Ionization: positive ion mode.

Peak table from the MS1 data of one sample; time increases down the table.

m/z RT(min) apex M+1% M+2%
525.507 16.54 2.4e1 - -
504.445 16.54 2.3e1 - -
407.324 16.54 2.1e1 - -
474.416 16.54 1.6e1 - -
496.490 16.55 3.9e1 - -
528.541 16.55 3.0e1 - -
619.425 16.55 1.7e1 - -
371.277 16.55 1.5e1 - -
548.507 16.56 6.7e1 53 -
678.678 16.56 5.2e1 - -
566.885 16.56 4.2e1 - -
324.324 16.56 3.4e1 - -
684.634 16.56 3.3e1 63 -
338.337 16.56 2.8e1 - -
696.622 16.56 2.1e1 - -
625.643 16.57 2.6e1 - -
718.710 16.57 2.4e1 - -
513.529 16.57 1.7e1 - -
444.337 16.57 1.0e1 - -
512.517 16.57 5.0e1 - -
537.513 16.57 3.5e1 - -
587.529 16.57 3.2e1 - -
617.581 16.57 3.1e1 - -
482.454 16.57 2.8e1 - -
694.714 16.57 2.1e1 - -
510.495 16.58 5.8e1 - -
614.554 16.58 5.7e1 - -
362.925 16.58 5.2e1 - -
609.617 16.58 4.8e1 - -
656.600 16.59 4.4e1 - -
546.494 16.59 4.2e1 - -
670.625 16.59 3.6e1 - -
492.454 16.59 3.1e1 - -
530.458 16.59 3.1e1 - -
470.465 16.59 2.1e1 - -
646.612 16.60 6.4e1 - -
265.959 16.60 6.3e1 - -
520.483 16.60 4.3e1 - -
413.274 16.60 4.3e1 - -
639.652 16.60 2.4e1 - -
691.668 16.60 2.1e1 - -
468.457 16.60 2.1e1 - -
749.545 16.60 1.2e1 - -
595.585 16.61 5.3e1 - -
508.490 16.61 3.8e1 - -
726.674 16.61 2.2e1 - -
537.902 16.61 1.9e1 - -
105.952 16.61 1.2e1 - -
157.082 16.62 6.1e1 - -
589.540 16.62 3.8e1 - -
634.880 16.62 3.0e1 - -
443.331 16.62 2.2e1 - -
533.480 16.62 2.1e1 - -
313.237 16.62 1.8e1 - -
673.882 16.62 1.7e1 - -
574.525 16.63 6.1e1 - -
644.604 16.63 5.9e1 - -
560.511 16.63 4.4e1 - -
551.529 16.63 4.2e1 - -
686.662 16.63 4.2e1 - -
642.583 16.63 3.9e1 - -
143.069 16.63 2.6e1 - -
441.335 16.63 2.6e1 - -
664.667 16.63 5.5e1 50 -
522.488 16.63 5.1e1 - -
523.503 16.63 2.7e1 - -
570.468 16.63 2.5e1 - -
504.444 16.63 2.0e1 - -
427.296 16.63 1.7e1 - -
543.448 16.63 1.3e1 - -
660.634 16.64 6.7e1 - -
406.327 16.64 6.2e1 - -
569.565 16.64 4.5e1 - -
353.298 16.64 3.2e1 - -
487.369 16.64 2.6e1 - -
802.786 16.64 1.7e1 - -
429.314 16.64 1.3e1 - -
536.513 16.65 6.3e1 - -
591.560 16.65 6.2e1 - -
638.657 16.65 5.9e1 - -
663.658 16.65 4.4e1 - -
572.513 16.65 4.0e1 - -
626.194 16.65 3.9e1 - -
692.693 16.65 3.9e1 50 -
535.486 16.65 2.9e1 - -
613.521 16.65 2.1e1 - -
341.274 16.65 1.9e1 - -
393.302 16.65 1.9e1 - -
466.431 16.65 1.9e1 - -
102.126 16.65 1.5e1 - -
628.192 16.65 1.4e1 - -
549.522 16.66 3.6e1 - -
532.485 16.66 3.5e1 - -
838.838 16.66 2.2e1 - -
615.140 16.67 5.4e1 - -
672.635 16.67 4.2e1 - -
469.914 16.68 2.7e1 - -
627.209 16.68 2.2e1 - -
605.880 16.68 1.6e1 - -
470.477 16.68 1.5e1 - -
445.319 16.68 1.5e1 - -
562.531 16.68 6.1e1 - -
480.449 16.68 2.5e1 - -
544.480 16.68 2.2e1 - -
624.627 16.69 6.8e1 - -
149.023 16.69 6.7e1 - -
621.610 16.69 4.9e1 - -
617.564 16.69 4.5e1 - -
534.495 16.69 4.4e1 - -
313.234 16.69 2.5e1 - -
703.678 16.69 2.0e1 - -
938.770 16.69 1.7e1 - -
783.571 16.70 5.5e1 - -
498.901 16.70 3.5e1 - -
537.525 16.70 3.4e1 - -
634.870 16.70 3.0e1 - -
506.458 16.70 2.7e1 - -
437.331 16.70 1.2e1 - -
675.655 16.71 3.5e1 - -
613.170 16.71 3.3e1 - -
770.831 16.71 3.1e1 - -
371.304 16.71 2.7e1 - -
602.562 16.72 6.1e1 - -
595.584 16.72 5.1e1 - -
710.677 16.72 2.0e1 - -
712.644 16.72 1.9e1 - -
304.969 16.72 1.1e1 - -
197.969 16.72 1.0e1 - -
540.543 16.73 6.7e1 - -
567.555 16.73 4.7e1 - -
579.561 16.73 4.4e1 - -
611.607 16.73 3.7e1 - -
338.336 16.73 2.1e1 - -
497.480 16.73 1.9e1 - -
569.569 16.74 4.1e1 - -
570.594 16.74 3.2e1 - -
597.605 16.74 3.2e1 - -
103.957 16.74 2.5e1 - -
585.496 16.74 2.2e1 - -
574.527 16.74 6.1e1 - -
676.672 16.74 5.1e1 - -
443.341 16.74 2.4e1 - -
516.439 16.74 2.1e1 - -
326.876 16.74 2.1e1 - -
685.641 16.74 2.0e1 - -
664.675 16.75 5.5e1 - -
660.648 16.75 5.0e1 - -
633.608 16.75 4.1e1 - -
532.472 16.75 4.0e1 - -
498.495 16.75 3.1e1 - -
530.456 16.75 2.2e1 - -
401.936 16.75 2.1e1 - -
707.738 16.75 1.5e1 - -
362.925 16.76 6.4e1 - -
662.657 16.76 6.3e1 - -
644.609 16.76 6.2e1 - -
546.491 16.76 4.3e1 - -
679.682 16.76 2.5e1 - -
838.824 16.76 2.5e1 - -
170.092 16.76 1.7e1 - -
624.635 16.77 5.9e1 - -
556.574 16.77 3.6e1 - -
670.627 16.77 3.6e1 - -
470.468 16.77 2.3e1 - -
557.590 16.77 1.3e1 - -
660.636 16.78 5.9e1 - -
645.602 16.78 3.4e1 - -
105.953 16.78 1.3e1 - -
510.495 16.79 5.5e1 - -
577.543 16.79 5.0e1 - -
637.642 16.79 3.8e1 - -
734.775 16.79 3.4e1 - -
102.087 16.79 3.1e1 - -
702.690 16.79 3.1e1 - -
397.305 16.79 2.2e1 - -
744.731 16.79 1.6e1 - -
383.279 16.79 1.5e1 - -
681.692 16.79 1.5e1 - -
454.437 16.79 1.4e1 - -
401.296 16.79 1.1e1 - -
526.525 16.79 5.7e1 - -
406.333 16.79 5.7e1 - -
676.664 16.79 5.6e1 - -
672.627 16.79 4.7e1 - -
635.618 16.79 4.3e1 - -
265.962 16.80 6.6e1 - -
570.481 16.80 3.1e1 - -
494.472 16.80 3.0e1 - -
656.601 16.81 4.5e1 - -
653.667 16.81 3.3e1 - -
584.593 16.81 3.2e1 - -
712.681 16.81 1.9e1 - -
569.581 16.82 4.8e1 - -
553.536 16.82 4.3e1 - -
652.663 16.82 4.2e1 - -
549.519 16.82 3.6e1 - -
732.748 16.82 2.9e1 - -
554.551 16.83 6.6e1 - -
574.525 16.83 6.3e1 - -
686.653 16.83 4.9e1 - -
603.565 16.83 4.6e1 - -
563.522 16.83 3.9e1 - -
572.511 16.83 3.7e1 - -
547.490 16.83 2.8e1 - -
770.849 16.83 2.3e1 - -
359.235 16.83 2.0e1 - -
149.023 16.83 1.5e1 - -
479.429 16.83 1.5e1 - -
452.398 16.83 1.5e1 - -
631.596 16.84 4.3e1 - -
713.643 16.84 2.1e1 - -
229.141 16.84 1.0e1 - -
586.524 16.85 4.8e1 - -
647.624 16.85 4.0e1 - -
129.985 16.85 2.4e1 - -
686.421 16.85 1.3e1 - -
609.610 16.85 5.8e1 - -
512.506 16.85 4.8e1 - -
535.493 16.85 3.6e1 - -
500.512 16.85 2.0e1 - -
407.323 16.85 1.6e1 - -
327.243 16.85 1.5e1 - -
136.020 16.85 1.4e1 - -
571.591 16.85 9.5e0 - -
583.594 16.86 4.1e1 - -
714.671 16.86 3.1e1 - -
643.585 16.86 2.3e1 - -
710.667 16.86 2.2e1 - -
103.957 16.86 2.0e1 - -
462.846 16.86 1.3e1 - -
658.618 16.87 6.6e1 - -
616.579 16.87 6.2e1 - -
567.563 16.87 5.2e1 - -
603.555 16.87 4.4e1 - -
665.662 16.87 3.9e1 - -
629.580 16.87 2.9e1 - -
701.653 16.87 2.6e1 - -
605.903 16.87 1.9e1 - -
522.500 16.88 5.8e1 - -
508.477 16.88 5.0e1 - -
575.527 16.88 3.8e1 - -
492.452 16.88 2.1e1 - -
619.591 16.89 5.1e1 - -
706.712 16.89 3.5e1 - -
587.518 16.89 3.1e1 - -
712.669 16.89 3.1e1 - -
555.554 16.89 3.1e1 - -
720.723 16.89 3.0e1 - -
482.465 16.89 2.9e1 - -
612.637 16.89 2.7e1 - -
355.290 16.89 1.5e1 - -
170.093 16.89 1.4e1 - -
589.534 16.90 4.1e1 - -
544.488 16.90 3.1e1 - -
707.699 16.90 2.0e1 - -
447.896 16.90 1.5e1 - -
660.621 16.90 5.7e1 - -
565.543 16.90 5.2e1 - -
609.603 16.90 4.8e1 - -
544.125 16.90 4.3e1 - -
675.639 16.90 3.7e1 - -
129.989 16.90 2.8e1 - -
693.687 16.90 2.4e1 - -
537.911 16.90 2.0e1 - -
870.771 16.90 1.4e1 - -
421.313 16.90 1.3e1 - -
700.671 16.91 3.6e1 - -
615.560 16.91 3.6e1 - -
525.514 16.91 3.6e1 - -
611.631 16.91 3.5e1 - -
469.923 16.91 3.4e1 - -
557.083 16.91 2.8e1 - -
197.974 16.91 1.5e1 - -
505.450 16.91 1.3e1 - -
651.861 16.91 1.3e1 - -
600.535 16.92 5.0e1 - -
688.668 16.92 4.7e1 - -
541.544 16.92 2.4e1 - -
480.448 16.92 2.4e1 - -
186.146 16.92 2.1e1 - -
519.469 16.92 1.8e1 - -
495.469 16.92 1.2e1 - -
526.539 16.93 6.7e1 - -
595.593 16.93 6.0e1 - -
496.479 16.93 4.5e1 - -
614.557 16.93 4.5e1 - -
661.638 16.93 4.1e1 - -
553.549 16.93 3.6e1 - -
624.637 16.94 6.4e1 - -
595.584 16.94 6.2e1 - -
670.626 16.94 3.3e1 - -
694.705 16.94 3.2e1 - -
679.685 16.94 3.0e1 - -
506.477 16.94 3.0e1 - -
673.622 16.94 2.6e1 - -
624.629 16.95 6.7e1 - -
549.507 16.95 4.2e1 - -
642.585 16.95 4.1e1 - -
645.608 16.95 4.1e1 - -
718.714 16.95 3.0e1 - -
557.462 16.95 2.8e1 - -
493.455 16.95 1.4e1 - -
574.534 16.96 6.2e1 - -
656.593 16.96 3.6e1 - -
559.497 16.96 2.3e1 - -
484.480 16.96 2.2e1 - -
530.836 16.96 2.2e1 - -
464.407 16.96 1.5e1 - -
588.543 16.96 6.2e1 - -
690.688 16.96 4.9e1 - -
498.498 16.96 3.8e1 - -
706.707 16.96 3.5e1 - -
601.539 16.96 3.4e1 - -
726.693 16.96 2.8e1 - -
136.022 16.96 1.1e1 - -
674.645 16.97 5.9e1 - -
621.615 16.97 5.2e1 - -
686.656 16.97 4.3e1 - -
663.658 16.97 3.6e1 - -
625.624 16.97 2.9e1 - -
802.777 16.97 2.5e1 - -
499.392 16.97 1.2e1 - -
327.248 16.97 1.2e1 - -
581.570 16.98 6.2e1 - -
635.623 16.98 4.8e1 - -
567.565 16.98 4.7e1 - -
577.541 16.98 4.3e1 - -
533.480 16.98 2.6e1 - -
657.620 16.98 2.2e1 - -
585.515 16.98 2.1e1 - -
512.512 16.99 5.1e1 - -
660.637 17.00 6.5e1 - -
628.566 17.00 5.8e1 - -
414.271 17.00 3.9e1 - -
589.534 17.01 4.1e1 - -
508.474 17.01 3.5e1 - -
685.431 17.01 4.7e1 - -
509.492 17.01 2.3e1 - -
157.083 17.02 6.1e1 - -
685.441 17.02 5.3e1 - -
697.647 17.03 4.7e1 - -
496.483 17.03 3.9e1 - -
710.668 17.03 3.2e1 - -
454.442 17.03 1.7e1 - -
611.619 17.04 4.4e1 - -
1066.557 17.04 4.4e1 - -
553.540 17.05 4.7e1 - -
915.448 17.05 4.4e1 - -
1163.500 17.05 3.7e1 - -
720.714 17.05 3.5e1 - -
705.694 17.05 2.2e1 - -
1299.472 17.05 1.7e1 - -
115.085 17.06 6.9e1 - -
579.558 17.06 6.7e1 - -
674.654 17.06 6.6e1 - -
393.294 17.06 6.1e1 - -
547.492 17.06 4.3e1 - -
663.647 17.06 3.9e1 - -
558.496 17.06 3.6e1 - -
728.693 17.06 3.0e1 - -
967.515 17.06 2.3e1 - -
1044.534 17.06 2.1e1 - -
922.433 17.06 1.5e1 - -
560.507 17.07 6.8e1 - -
649.639 17.07 6.7e1 - -
551.529 17.07 6.0e1 - -
571.483 17.07 3.7e1 - -
103.957 17.07 2.7e1 - -
411.343 17.07 2.5e1 - -
717.717 17.07 2.4e1 - -
545.479 17.07 2.4e1 - -
503.422 17.07 1.6e1 - -
574.533 17.07 6.1e1 - -
565.546 17.07 6.1e1 - -
591.555 17.07 5.9e1 - -
726.675 17.07 3.1e1 - -
468.448 17.07 2.5e1 - -
1007.541 17.07 2.1e1 - -
567.565 17.08 6.6e1 - -
854.452 17.08 6.2e1 - -
642.593 17.08 5.8e1 - -
637.627 17.08 4.9e1 - -
1001.506 17.08 4.6e1 - -
569.583 17.08 3.9e1 - -
542.561 17.08 3.1e1 - -
916.436 17.08 2.6e1 - -
510.501 17.09 6.4e1 - -
617.577 17.09 5.9e1 - -
498.898 17.09 5.0e1 - -
698.650 17.09 4.4e1 - -
573.506 17.09 4.1e1 - -
659.622 17.09 3.8e1 - -
643.581 17.09 3.5e1 - -
921.438 17.09 3.4e1 - -
411.351 17.09 2.8e1 - -
401.937 17.09 1.9e1 - -
546.496 17.10 5.6e1 - -
520.484 17.10 5.2e1 - -
615.549 17.10 5.0e1 - -
525.514 17.10 4.9e1 - -
